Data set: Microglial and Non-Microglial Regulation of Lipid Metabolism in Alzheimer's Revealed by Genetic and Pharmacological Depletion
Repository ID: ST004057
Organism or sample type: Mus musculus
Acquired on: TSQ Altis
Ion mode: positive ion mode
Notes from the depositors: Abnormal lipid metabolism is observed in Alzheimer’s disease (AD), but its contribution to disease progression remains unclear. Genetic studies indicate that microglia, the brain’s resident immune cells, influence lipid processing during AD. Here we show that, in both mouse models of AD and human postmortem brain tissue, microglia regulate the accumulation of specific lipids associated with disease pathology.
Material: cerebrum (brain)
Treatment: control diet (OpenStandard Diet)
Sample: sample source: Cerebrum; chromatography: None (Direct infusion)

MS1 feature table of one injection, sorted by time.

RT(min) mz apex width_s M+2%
5.30 614.6 2.0e5 6 -
5.30 675.9 1.8e5 16 -
5.32 674.3 6.2e5 377 -
5.32 621.3 2.7e5 289 -
5.32 907.7 2.5e5 11 -
5.32 620.5 2.2e5 14 -
5.32 904.3 1.9e5 10 -
5.33 724.1 6.2e5 6 -
5.33 984.2 2.3e5 24 -
5.33 861.2 2.2e5 11 -
5.33 650.5 1.8e5 15 -
5.34 976.2 2.5e5 10 -
5.34 895.6 2.2e5 8 -
5.34 958.8 2.1e5 10 -
5.34 995.5 2.0e5 11 -
5.34 928.1 1.9e5 23 -
5.34 968.8 1.9e5 15 -
5.34 986.4 1.8e5 14 -
5.36 748.1 3.6e5 18 -
5.36 997.9 3.0e5 35 -
5.36 996.9 2.9e5 21 -
5.36 869.3 2.4e5 8 -
5.36 699.6 2.4e5 18 -
5.36 661.9 2.1e5 7 -
5.36 879.6 2.1e5 311 -
5.36 866.1 2.1e5 7 -
5.36 705.7 1.9e5 10 -
5.37 999.5 3.4e5 5 -
5.37 651.8 3.3e5 13 -
5.37 927.6 2.6e5 34 -
5.37 901.0 2.1e5 17 -
5.37 908.9 2.0e5 14 -
5.37 885.3 1.8e5 7 -
5.38 924.1 2.9e5 10 -
5.38 942.4 2.5e5 8 -
5.38 859.0 2.2e5 7 -
5.38 643.1 1.9e5 10 -
5.38 875.8 1.8e5 15 -
5.40 662.9 1.9e5 9 -
5.41 747.8 4.3e5 11 -
